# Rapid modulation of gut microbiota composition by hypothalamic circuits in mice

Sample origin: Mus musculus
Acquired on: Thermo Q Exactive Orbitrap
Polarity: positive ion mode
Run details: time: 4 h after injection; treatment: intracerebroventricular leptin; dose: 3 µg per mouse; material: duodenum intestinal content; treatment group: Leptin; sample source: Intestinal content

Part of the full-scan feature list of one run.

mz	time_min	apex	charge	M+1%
189.102	14.78	5.5e4	-	-
132.113	14.78	5.1e4	-	-
458.296	14.78	4.7e4	-	-
165.054	14.78	4.7e4	-	-
149.071	14.78	4.4e4	-	-
71.024	14.78	4.0e4	-	-
282.119	14.78	3.9e4	-	-
159.124	14.78	3.8e4	-	-
127.061	14.78	3.8e4	-	-
166.073	14.78	3.7e4	-	-
112.039	14.78	3.4e4	-	-
198.124	14.83	3.0e5	-	-
114.098	14.83	1.8e5	-	-
214.647	14.83	1.7e5	-	-
385.255	14.83	1.6e5	-	-
142.086	14.83	7.5e4	-	-
152.022	14.83	7.3e4	-	-
357.249	14.83	6.6e4	-	-
454.302	14.83	5.2e4	-	-
123.092	14.83	4.4e4	-	-
322.187	14.88	8.0e5	1	21
136.048	14.88	4.5e5	-	-
114.074	14.88	9.7e4	-	-
310.064	14.88	5.4e4	-	-
100.039	14.88	4.2e4	-	-
97.063	14.88	3.9e4	-	-
154.061	14.88	3.5e4	-	-
165.051	14.94	1.2e6	1	5
144.982	14.94	9.9e5	-	-
152.036	14.94	6.4e5	1	8
114.062	14.94	5.4e5	-	-
331.234	14.94	3.1e5	-	-
300.682	14.94	2.3e5	-	-
114.033	14.94	1.9e5	-	-
127.033	14.94	9.5e4	-	-
432.281	14.94	9.3e4	-	-
356.192	14.94	8.5e4	-	-
186.124	14.94	5.1e4	-	-
267.171	14.94	3.8e4	-	-
63.064	14.94	3.7e4	-	-
373.314	14.99	4.4e4	-	-
95.044	14.99	4.1e4	-	-
114.073	15.04	1.6e5	-	-
151.087	15.04	6.3e4	-	-
156.065	15.04	4.0e4	-	-
132.077	15.09	1.0e6	-	-
262.050	15.09	4.0e5	-	-
169.061	15.09	3.1e5	-	-
197.103	15.09	2.6e5	-	-
157.061	15.09	2.5e5	-	-
133.028	15.09	2.4e5	-	-
244.024	15.09	2.4e5	-	-
202.997	15.09	2.2e5	-	-
304.022	15.09	1.9e5	-	-
248.022	15.09	1.7e5	-	-
252.977	15.09	1.5e5	-	-
137.983	15.09	1.3e5	-	-
276.964	15.09	1.2e5	-	-
345.036	15.09	7.0e4	-	-
194.048	15.09	6.3e4	-	-
229.958	15.09	6.3e4	-	-
183.965	15.09	5.7e4	-	-
107.060	15.09	4.0e4	-	-
502.497	15.09	3.7e4	-	-
353.268	15.09	3.6e4	-	-
123.055	15.15	1.2e6	-	-
144.982	15.15	1.2e6	-	-
82.048	15.15	8.6e5	-	-
186.136	15.15	2.3e5	-	-
322.212	15.15	1.4e5	-	-
371.265	15.15	7.2e4	-	-
92.037	15.15	3.9e4	-	-
166.123	15.15	2.9e4	-	-
227.114	15.20	9.4e5	1	12
114.062	15.20	4.9e5	-	-
294.181	15.20	2.5e5	-	-
317.218	15.20	1.5e5	-	-
142.939	15.20	1.1e5	-	-
192.136	15.20	1.1e5	-	-
345.250	15.20	8.1e4	-	-
265.015	15.20	7.4e4	-	-
94.545	15.20	4.9e4	-	-
256.175	15.20	4.0e4	-	-
103.955	15.20	3.9e4	-	-
72.081	15.26	6.5e5	-	-
94.062	15.26	5.4e5	-	-
114.071	15.26	4.7e5	-	-
361.198	15.26	3.9e5	-	-
87.044	15.26	2.1e5	-	-
77.043	15.26	1.9e5	-	-
600.371	15.26	1.9e5	-	-
79.043	15.26	1.7e5	-	-
132.107	15.26	1.4e5	-	-
271.140	15.26	1.2e5	-	-
529.334	15.26	6.7e4	-	-
114.075	15.26	6.5e4	-	-
173.128	15.26	5.6e4	-	-
77.036	15.26	4.2e4	-	-
283.103	15.26	4.2e4	-	-
147.115	15.26	3.1e4	-	-
